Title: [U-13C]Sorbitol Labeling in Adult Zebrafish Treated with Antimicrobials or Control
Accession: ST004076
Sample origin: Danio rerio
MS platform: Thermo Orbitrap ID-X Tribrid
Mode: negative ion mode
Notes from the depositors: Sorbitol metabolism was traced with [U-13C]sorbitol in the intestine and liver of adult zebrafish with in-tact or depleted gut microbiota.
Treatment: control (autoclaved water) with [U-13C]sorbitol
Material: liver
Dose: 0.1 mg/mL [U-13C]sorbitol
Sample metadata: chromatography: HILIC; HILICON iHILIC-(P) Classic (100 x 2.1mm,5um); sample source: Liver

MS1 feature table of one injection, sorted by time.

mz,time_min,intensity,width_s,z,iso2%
88.004,1.26,4.3e3,5,-,-
82.060,1.26,3.5e3,3,-,-
223.028,1.26,3.5e3,5,-,-
191.067,1.26,3.3e3,3,-,-
609.489,1.26,3.0e3,4,-,-
295.264,1.27,2.0e4,4,-,-
435.275,1.27,1.7e4,4,1,-
363.210,1.27,1.5e4,4,1,50
81.809,1.27,1.2e4,4,-,-
437.291,1.27,1.1e4,4,1,-
328.247,1.27,9.4e3,4,-,-
377.237,1.27,7.4e3,2,-,-
70.312,1.27,4.8e3,5,-,-
349.205,1.27,4.8e3,4,-,-
70.817,1.27,3.6e3,5,-,-
445.354,1.27,3.5e3,5,-,-
75.735,1.27,3.5e3,3,-,-
339.254,1.27,3.5e3,6,-,-
70.816,1.27,3.5e3,4,-,-
219.175,1.27,3.3e3,14,-,-
256.164,1.27,3.3e3,5,-,-
441.322,1.27,3.2e3,4,-,-
359.292,1.27,3.1e3,4,-,-
413.291,1.28,7.4e4,4,1,-
415.307,1.28,6.1e4,4,1,-
461.291,1.28,5.6e4,5,1,-
305.179,1.28,3.4e4,7,1,-
417.322,1.28,3.1e4,5,1,-
297.280,1.28,2.4e4,4,1,-
367.212,1.28,2.1e4,4,1,-
315.233,1.28,1.9e4,4,-,-
257.139,1.28,1.6e4,4,-,-
315.254,1.28,1.4e4,6,1,-
396.348,1.28,1.3e4,5,1,-
70.313,1.28,9.6e3,4,-,-
242.176,1.28,9.2e3,4,-,-
325.311,1.28,8.6e3,4,-,-
341.269,1.28,8.4e3,4,-,-
69.809,1.28,7.8e3,3,-,-
463.307,1.28,7.1e3,3,1,-
411.275,1.28,7.0e3,2,-,-
350.278,1.28,6.5e3,4,-,-
537.489,1.28,6.4e3,3,-,-
561.489,1.28,6.3e3,3,-,-
343.285,1.28,6.1e3,4,-,-
410.327,1.28,6.1e3,3,-,-
403.306,1.28,5.6e3,4,-,-
390.228,1.28,5.2e3,3,-,-
606.411,1.28,5.2e3,8,-,-
344.189,1.28,4.9e3,5,-,-
401.291,1.28,4.2e3,3,-,-
361.236,1.28,4.0e3,3,-,-
75.305,1.28,4.0e3,4,-,-
325.217,1.28,3.8e3,4,-,-
299.259,1.28,3.5e3,6,-,-
343.227,1.28,3.5e3,5,-,-
380.190,1.28,3.1e3,6,-,-
607.473,1.28,3.1e3,4,-,-
269.249,1.28,9.7e4,4,1,-
267.233,1.28,3.4e4,4,1,-
412.343,1.28,1.7e4,4,1,-
297.243,1.28,1.4e4,6,-,-
205.159,1.28,1.3e4,6,-,-
387.275,1.28,1.3e4,3,-,-
173.423,1.28,1.1e4,3,-,-
295.191,1.28,8.8e3,11,-,-
321.243,1.28,7.6e3,4,-,-
313.202,1.28,6.9e3,2,-,-
187.097,1.28,5.7e3,3,-,-
273.171,1.28,5.5e3,4,-,-
563.505,1.28,5.4e3,4,-,-
69.808,1.28,5.2e3,5,-,-
330.242,1.28,5.1e3,6,-,-
249.186,1.28,5.1e3,6,-,-
377.199,1.28,4.9e3,5,-,-
293.248,1.28,4.8e3,3,-,-
145.050,1.28,4.4e3,6,-,-
383.208,1.28,4.1e3,5,-,-
317.225,1.28,3.2e3,4,-,-
275.201,1.29,1.4e4,4,1,-
233.154,1.29,1.1e4,4,-,-
251.201,1.29,1.0e4,5,-,-
265.217,1.29,8.7e3,3,-,-
583.473,1.29,3.7e3,5,-,-
511.474,1.29,3.3e3,2,-,-
195.139,1.30,4.9e4,4,1,-
473.218,1.30,4.9e4,5,1,-
605.407,1.30,1.6e4,10,-,-
225.149,1.30,1.3e4,6,-,-
311.186,1.30,6.5e3,5,-,-
535.473,1.30,5.5e3,3,-,-
330.264,1.30,4.9e3,6,-,-
428.339,1.30,3.7e3,3,-,-
317.197,1.30,3.4e3,8,-,-
241.217,1.31,9.4e4,4,1,-
499.310,1.31,1.7e4,6,1,-
281.241,1.31,1.5e4,4,-,-
295.227,1.31,6.9e3,4,-,-
329.233,1.31,5.9e3,4,-,-
375.275,1.31,4.1e3,5,-,-
